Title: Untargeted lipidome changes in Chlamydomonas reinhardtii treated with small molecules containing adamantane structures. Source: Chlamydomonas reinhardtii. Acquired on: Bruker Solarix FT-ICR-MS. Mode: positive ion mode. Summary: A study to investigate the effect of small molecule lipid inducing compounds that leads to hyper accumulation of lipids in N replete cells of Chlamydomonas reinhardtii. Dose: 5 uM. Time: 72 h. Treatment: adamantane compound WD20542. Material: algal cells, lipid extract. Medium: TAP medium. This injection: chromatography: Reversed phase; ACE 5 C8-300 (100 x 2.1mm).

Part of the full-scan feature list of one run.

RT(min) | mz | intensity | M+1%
25.34 | 252.858 | 1.2e7 | 51
25.35 | 252.864 | 1.6e7 | 26
25.36 | 379.302 | 2.0e7 | -
25.37 | 379.267 | 5.0e7 | -
25.37 | 760.561 | 1.9e7 | -
25.40 | 817.607 | 8.8e6 | 36
25.43 | 1491.084 | 8.8e6 | -
25.48 | 733.568 | 5.5e7 | -
25.48 | 1490.033 | 9.7e6 | -
25.50 | 1464.075 | 9.2e6 | -
25.51 | 366.774 | 2.0e7 | 22
25.51 | 244.187 | 1.6e7 | 35
25.52 | 732.508 | 5.8e8 | 22
25.52 | 366.274 | 9.4e7 | 5
25.52 | 732.418 | 8.1e7 | 33
25.52 | 366.261 | 6.3e7 | 48
25.52 | 366.294 | 3.0e7 | -
25.52 | 244.192 | 2.5e7 | -
25.52 | 183.142 | 1.4e7 | -
25.52 | 244.181 | 1.1e7 | -
25.52 | 244.177 | 1.0e7 | -
25.52 | 183.147 | 9.3e6 | -
25.53 | 732.537 | 2.7e8 | 29
25.53 | 1465.080 | 8.7e6 | 57
25.54 | 790.592 | 1.9e7 | -
25.54 | 790.545 | 1.5e7 | 48
25.54 | 734.572 | 1.5e7 | -
25.55 | 733.461 | 4.3e7 | -
25.62 | 791.595 | 1.1e7 | 26
25.63 | 860.635 | 1.2e7 | 66
25.63 | 860.575 | 1.1e7 | 53
25.64 | 732.564 | 1.1e8 | -
25.68 | 732.459 | 7.0e7 | -
25.71 | 885.706 | 1.1e7 | -
25.74 | 884.703 | 1.8e7 | -
25.75 | 884.623 | 1.5e7 | 60
25.75 | 884.559 | 9.0e6 | 63
25.80 | 884.652 | 1.6e7 | -
25.81 | 871.519 | 1.1e7 | 54
25.81 | 885.687 | 9.0e6 | -
25.89 | 862.637 | 9.0e6 | -
25.94 | 886.664 | 9.0e6 | -
26.01 | 886.722 | 1.2e7 | 59
26.06 | 886.667 | 9.5e6 | 67
26.07 | 708.541 | 2.2e7 | 44
26.08 | 708.564 | 1.7e7 | 42
26.12 | 735.528 | 3.2e7 | -
26.13 | 708.528 | 1.7e7 | -
26.14 | 708.465 | 1.0e7 | 47
26.17 | 709.533 | 8.6e6 | 24
26.24 | 818.571 | 9.7e6 | -
26.25 | 760.484 | 5.6e7 | 56
26.25 | 812.566 | 1.3e7 | 54
26.27 | 734.474 | 5.7e7 | -
26.29 | 380.275 | 4.2e7 | 52
26.29 | 708.511 | 1.7e7 | 43
26.31 | 812.615 | 1.7e7 | 58
26.32 | 760.596 | 6.5e7 | 51
26.32 | 736.588 | 1.5e7 | -
26.32 | 818.621 | 1.3e7 | 60
26.32 | 888.657 | 8.3e6 | 56
26.33 | 183.646 | 1.9e7 | -
26.33 | 792.564 | 1.3e7 | -
26.34 | 760.535 | 3.0e8 | 33
26.34 | 367.312 | 7.5e7 | -
26.34 | 380.294 | 4.6e7 | -
26.34 | 380.790 | 1.4e7 | -
26.34 | 253.530 | 1.3e7 | 40
26.34 | 183.643 | 1.3e7 | -
26.34 | 380.260 | 9.8e6 | -
26.34 | 253.536 | 8.6e6 | -
26.34 | 795.588 | 8.1e6 | -
26.35 | 244.872 | 6.6e7 | -
26.35 | 760.423 | 6.0e7 | 53
26.35 | 244.878 | 2.8e7 | -
26.35 | 244.854 | 2.5e7 | -
26.35 | 762.584 | 2.3e7 | 25
26.35 | 244.848 | 2.0e7 | -
26.35 | 183.651 | 1.8e7 | -
26.35 | 734.309 | 9.9e6 | -
26.36 | 244.867 | 9.0e7 | -
26.36 | 253.546 | 9.9e6 | -
26.37 | 367.285 | 3.2e8 | -
26.37 | 183.655 | 2.8e7 | -
26.37 | 183.659 | 2.0e7 | -
26.37 | 183.663 | 1.0e7 | -
26.38 | 244.860 | 4.2e7 | -
26.38 | 244.882 | 4.1e7 | -
26.38 | 888.723 | 1.6e7 | 74
26.38 | 183.647 | 1.4e7 | -
26.38 | 760.370 | 1.3e7 | -
26.39 | 253.540 | 1.0e7 | -
26.40 | 734.695 | 1.4e7 | -
26.40 | 760.660 | 1.3e7 | -
26.42 | 735.644 | 2.9e7 | -
26.42 | 380.313 | 2.3e7 | -
26.42 | 253.549 | 1.4e7 | -
26.42 | 380.331 | 1.4e7 | -
26.42 | 367.831 | 1.1e7 | -
26.42 | 737.536 | 1.0e7 | -
26.42 | 708.533 | 7.9e6 | 40
26.43 | 245.181 | 9.7e6 | -
26.43 | 1605.243 | 9.4e6 | 110
26.43 | 183.896 | 9.1e6 | -
26.44 | 760.585 | 1.1e8 | -
26.44 | 245.203 | 3.5e7 | -
26.45 | 761.495 | 2.6e7 | -
26.45 | 183.905 | 1.0e7 | -
26.45 | 367.742 | 8.0e6 | -
26.46 | 380.800 | 1.6e7 | -
26.47 | 735.523 | 2.6e8 | -
26.47 | 244.877 | 1.9e8 | -
26.47 | 367.784 | 4.5e7 | -
26.47 | 367.768 | 2.0e7 | -
26.47 | 245.189 | 1.3e7 | -
26.48 | 183.903 | 9.1e6 | -
26.50 | 760.558 | 4.8e8 | 34
26.50 | 736.553 | 1.3e8 | -
26.50 | 368.288 | 1.2e7 | -
26.50 | 253.542 | 1.1e7 | 29
26.52 | 1494.061 | 3.5e7 | 111
26.52 | 1468.771 | 1.0e7 | 42
26.52 | 1468.502 | 8.6e6 | -
26.53 | 1469.122 | 9.7e7 | 54
26.53 | 183.907 | 1.7e7 | -
26.54 | 367.320 | 2.0e8 | 38
26.54 | 367.271 | 1.6e8 | 45
26.54 | 244.862 | 7.1e7 | 41
26.54 | 244.883 | 6.0e7 | 41
26.54 | 183.648 | 2.1e7 | -
26.54 | 737.568 | 1.7e7 | -
26.54 | 183.664 | 1.6e7 | -
26.54 | 367.839 | 1.5e7 | -
26.54 | 733.546 | 1.3e7 | -
26.54 | 183.911 | 1.0e7 | -
26.54 | 1467.528 | 8.1e6 | -
26.55 | 734.545 | 5.8e9 | 41
26.55 | 367.288 | 5.1e8 | 42
26.55 | 367.304 | 2.7e8 | 37
26.55 | 244.876 | 2.0e8 | 35
26.55 | 1468.045 | 1.7e8 | -
26.55 | 244.869 | 1.4e8 | 41
26.55 | 183.656 | 4.6e7 | -
26.55 | 183.660 | 3.1e7 | -
26.55 | 736.423 | 2.6e7 | -
26.55 | 183.652 | 2.1e7 | -
26.55 | 1496.082 | 1.9e7 | 31
26.55 | 1467.783 | 1.8e7 | 96
26.56 | 736.529 | 5.5e7 | -
26.56 | 792.591 | 3.3e7 | -
26.57 | 792.610 | 3.7e7 | 69
26.57 | 1467.687 | 1.6e7 | 99
26.58 | 735.421 | 1.6e8 | -
26.58 | 735.353 | 2.5e7 | 92
26.58 | 756.541 | 8.3e6 | -
26.60 | 367.336 | 2.8e7 | -
26.60 | 183.899 | 1.1e7 | -
26.62 | 792.606 | 3.6e7 | -
26.63 | 735.394 | 3.7e7 | -
26.63 | 367.758 | 2.0e7 | -
26.63 | 367.327 | 1.9e7 | -
26.63 | 245.200 | 1.6e7 | -
26.63 | 735.331 | 1.1e7 | -
26.64 | 183.902 | 9.4e6 | -
26.66 | 367.250 | 1.1e7 | -
26.67 | 367.266 | 3.3e7 | -
26.67 | 792.588 | 2.8e7 | -
26.67 | 735.464 | 2.8e7 | -
26.67 | 734.723 | 9.8e6 | -
26.68 | 734.520 | 4.9e8 | -
26.68 | 734.390 | 6.5e7 | -
26.68 | 367.314 | 3.7e7 | 4
26.68 | 183.661 | 2.7e7 | -
26.68 | 244.866 | 2.5e7 | -
26.68 | 245.193 | 2.0e7 | -
26.68 | 244.881 | 2.0e7 | 59
26.69 | 735.347 | 2.2e7 | 23
26.70 | 735.587 | 1.6e8 | -
26.70 | 866.681 | 1.2e7 | -
26.72 | 737.535 | 1.1e7 | -
26.73 | 735.641 | 3.0e7 | -
26.73 | 734.694 | 1.7e7 | -
26.73 | 245.217 | 8.2e6 | -
26.76 | 183.659 | 2.3e7 | -
26.76 | 183.663 | 1.2e7 | -
26.76 | 928.574 | 9.0e6 | 53
26.78 | 734.704 | 1.0e7 | -
26.80 | 736.560 | 4.8e7 | -
26.80 | 762.577 | 1.2e7 | -
26.81 | 734.567 | 2.5e8 | -
26.81 | 760.536 | 9.7e7 | -
26.81 | 367.292 | 4.3e7 | 26
26.81 | 183.656 | 2.9e7 | -
26.81 | 766.460 | 8.0e6 | 54
26.83 | 766.610 | 3.0e7 | 46
26.83 | 183.662 | 1.1e7 | -
26.84 | 244.890 | 9.1e6 | -
26.85 | 761.537 | 3.9e7 | 28
26.86 | 367.312 | 1.1e8 | -
26.86 | 244.879 | 4.1e7 | -
